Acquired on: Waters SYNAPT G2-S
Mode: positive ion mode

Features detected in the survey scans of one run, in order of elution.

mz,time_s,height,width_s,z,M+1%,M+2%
527.157,503,1.1e3,10,-,-,-
384.150,503,1.1e3,5,-,-,-
835.235,503,7.8e2,21,-,-,-
237.134,503,6.4e2,5,-,-,-
170.082,503,4.9e2,13,-,-,-
232.118,503,4.2e2,10,-,-,-
299.133,503,3.8e2,16,-,-,-
348.070,504,9.3e2,6,-,-,-
543.130,504,9.1e2,18,-,-,-
325.112,504,6.4e2,17,-,-,-
329.047,504,4.8e2,8,-,-,-
324.128,504,4.7e2,12,-,-,-
177.039,505,1.4e3,6,-,-,-
623.121,505,1.3e3,6,1,27,-
482.154,505,4.1e2,6,-,-,-
447.093,505,3.8e2,6,-,-,-
252.073,506,1.6e3,5,-,-,-
391.026,506,8.6e2,8,-,-,-
375.052,506,8.1e2,8,-,-,-
145.049,506,5.8e2,19,-,-,-
457.110,506,4.8e2,4,-,-,-
355.072,507,1.3e3,5,-,-,-
160.061,507,1.2e3,7,-,-,-
270.063,507,9.3e2,5,-,-,-
141.018,507,6.3e2,8,-,-,-
114.055,508,1.6e3,6,-,-,-
205.082,508,9.9e2,7,-,-,-
296.160,508,5.1e2,6,-,-,-
143.030,508,4.4e2,16,-,-,-
453.234,509,1.8e3,6,1,29,-
350.180,509,1.6e3,8,1,34,-
114.066,509,7.2e2,6,-,-,-
329.145,509,6.5e2,7,-,-,-
304.152,510,6.7e2,6,-,-,-
491.079,510,6.2e2,8,-,-,-
130.050,510,5.0e2,22,-,-,-
232.141,510,4.6e2,16,-,-,-
277.093,511,1.8e3,6,-,-,-
320.170,511,5.0e2,5,-,-,-
330.082,511,3.9e2,6,-,-,-
165.055,512,1.7e3,4,-,-,-
183.065,512,1.4e3,5,-,-,-
376.122,512,9.5e2,4,-,-,-
137.060,512,7.9e2,5,-,-,-
330.118,512,7.3e2,7,-,-,-
397.052,512,6.6e2,5,-,-,-
381.078,512,4.9e2,5,-,-,-
313.139,513,1.3e3,11,-,-,-
212.055,513,8.3e2,5,-,-,-
144.065,513,7.3e2,6,-,-,-
245.149,513,4.3e2,23,-,-,-
226.071,514,1.3e3,5,-,-,-
189.087,514,8.9e2,4,-,-,-
298.102,514,5.1e2,19,-,-,-
313.113,514,4.8e2,4,-,-,-
310.140,514,4.7e2,19,-,-,-
623.120,515,1.1e3,4,-,-,-
156.065,515,1.1e3,43,-,-,-
329.047,515,9.9e2,6,-,-,-
232.118,515,6.4e2,5,-,-,-
370.136,515,6.4e2,4,-,-,-
204.086,515,5.4e2,15,-,-,-
307.015,515,4.4e2,4,-,-,-
259.090,515,4.0e2,9,-,-,-
295.127,515,3.9e2,10,-,-,-
306.112,516,1.7e3,8,1,16,-
348.069,516,1.1e3,5,-,-,-
228.097,516,6.5e2,21,-,-,-
381.146,516,5.3e2,13,-,-,-
219.098,516,5.0e2,7,-,-,-
483.242,516,4.5e2,10,-,-,-
198.076,516,4.4e2,7,-,-,-
253.154,516,4.0e2,21,-,-,-
112.075,516,4.0e2,6,-,-,-
329.144,518,1.7e3,5,-,-,-
375.052,518,1.5e3,5,-,-,-
315.129,518,1.2e3,5,-,-,-
141.018,518,1.0e3,6,-,-,-
291.130,518,7.3e2,6,-,-,-
187.144,518,6.9e2,7,-,-,-
368.181,518,6.2e2,8,-,-,-
136.062,518,6.2e2,25,-,-,-
546.216,518,6.1e2,9,-,-,-
351.177,518,5.6e2,5,-,-,-
184.108,518,5.5e2,14,-,-,-
294.117,518,5.2e2,7,-,-,-
292.130,518,4.8e2,8,-,-,-
353.155,518,4.6e2,9,-,-,-
396.213,518,4.3e2,7,-,-,-
258.108,518,4.2e2,16,-,-,-
263.160,518,4.2e2,15,-,-,-
227.139,518,3.9e2,13,-,-,-
833.240,519,1.7e3,89,-,-,-
205.081,519,1.4e3,6,-,-,-
356.132,519,7.4e2,8,-,-,-
212.237,519,5.7e2,19,-,-,-
227.065,519,5.4e2,6,-,-,-
322.149,519,4.1e2,8,-,-,-
159.077,520,9.5e2,7,-,-,-
286.139,520,5.3e2,5,-,-,-
382.197,520,4.2e2,8,-,-,-
279.132,520,3.8e2,17,-,-,-
156.066,521,1.0e3,19,-,-,-
212.055,521,9.4e2,4,-,-,-
268.129,521,6.7e2,6,-,-,-
336.165,521,6.1e2,12,-,-,-
339.155,521,3.9e2,6,-,-,-
240.233,521,3.9e2,24,-,-,-
262.104,521,3.8e2,18,-,-,-
243.134,521,3.8e2,6,-,-,-
236.149,522,9.2e2,27,-,-,-
138.055,522,8.0e2,63,-,-,-
215.139,522,6.1e2,6,-,-,-
212.091,522,5.8e2,7,-,-,-
342.117,523,1.8e3,8,-,-,-
226.071,523,1.7e3,4,-,-,-
145.061,523,1.4e3,6,-,-,-
279.154,523,8.0e2,21,-,-,-
204.086,523,5.6e2,3,-,-,-
543.237,523,5.0e2,8,-,-,-
407.225,523,3.9e2,15,-,-,-
177.033,523,3.8e2,6,-,-,-
527.202,523,3.8e2,10,-,-,-
246.097,523,3.7e2,18,-,-,-
191.066,524,1.8e3,8,1,12,-
338.144,524,1.4e3,15,1,29,-
292.102,524,6.2e2,8,1,28,-
483.245,524,4.9e2,6,-,-,-
342.137,524,3.8e2,7,-,-,-
319.149,525,1.1e3,6,-,-,-
353.172,525,3.8e2,6,-,-,-
496.129,526,5.0e2,4,-,-,-
761.225,526,4.9e2,15,-,-,-
178.950,527,1.3e3,11,-,-,-
379.181,527,7.0e2,6,-,-,-
365.105,527,6.9e2,14,-,-,-
206.045,527,6.2e2,17,-,-,-
275.134,527,5.8e2,11,-,-,-
166.086,527,5.7e2,7,-,-,-
294.117,527,5.6e2,8,-,-,-
310.169,527,5.5e2,18,-,-,-
288.118,527,5.1e2,8,-,-,-
284.082,527,5.1e2,12,-,-,-
278.086,527,4.4e2,7,-,-,-
354.140,527,4.3e2,7,-,-,-
529.159,527,4.0e2,5,-,-,-
290.096,527,3.8e2,4,-,-,-
278.123,528,9.4e2,5,-,-,-
255.103,528,6.5e2,26,1,24,-
243.097,528,6.3e2,24,-,-,-
237.159,528,6.2e2,13,-,-,-
365.153,528,5.3e2,7,-,-,-
288.166,528,4.8e2,8,-,-,-
256.081,528,3.8e2,18,-,-,-
231.097,529,9.6e2,10,-,-,-
384.090,529,8.0e2,17,1,24,-
610.280,529,4.1e2,21,1,38,-
533.218,529,4.0e2,4,-,-,-
208.061,529,3.7e2,16,-,-,-
352.161,530,9.7e2,7,-,-,-
289.150,530,8.0e2,17,-,-,-
156.077,530,5.5e2,7,-,-,-
271.103,531,1.8e3,8,1,16,-
515.536,531,9.5e2,15,-,-,-
254.076,531,8.7e2,7,-,-,-
217.081,531,8.5e2,5,-,-,-
253.092,531,6.3e2,7,-,-,-
322.151,531,6.0e2,7,-,-,-
504.189,531,5.8e2,11,-,-,-
505.174,531,3.9e2,17,-,-,-
487.162,532,1.0e3,7,-,-,-
522.200,532,8.7e2,21,-,-,-
235.092,532,4.0e2,6,-,-,-
116.071,534,1.7e3,7,-,-,-
343.122,534,1.6e3,16,-,-,-
695.231,534,1.5e3,5,-,-,-
133.097,534,1.5e3,6,-,-,-
127.039,534,7.2e2,16,-,-,-
114.066,534,7.1e2,7,-,-,-
254.149,534,6.5e2,10,-,-,-
260.087,534,6.4e2,4,-,-,-
496.124,534,5.8e2,9,-,-,-
115.086,534,4.8e2,8,-,-,-
122.026,534,4.2e2,19,-,-,-
241.031,535,1.8e3,7,-,-,-
145.060,535,1.8e3,6,-,-,-
158.128,535,1.4e3,6,-,-,-
151.983,535,7.3e2,8,-,-,-
213.048,535,4.1e2,7,-,-,-
688.197,535,4.0e2,12,-,-,-
374.130,535,3.9e2,6,-,-,-
145.049,536,1.6e3,19,-,-,-
612.181,536,5.3e2,41,-,-,-
225.087,536,4.8e2,22,-,-,-
822.990,539,1.8e3,5,1,27,-
248.021,539,1.6e3,6,-,-,-
161.970,539,4.5e2,20,-,-,-
241.272,541,3.7e2,29,-,-,-
295.149,542,1.1e3,8,1,17,-
259.130,542,6.6e2,6,-,-,-
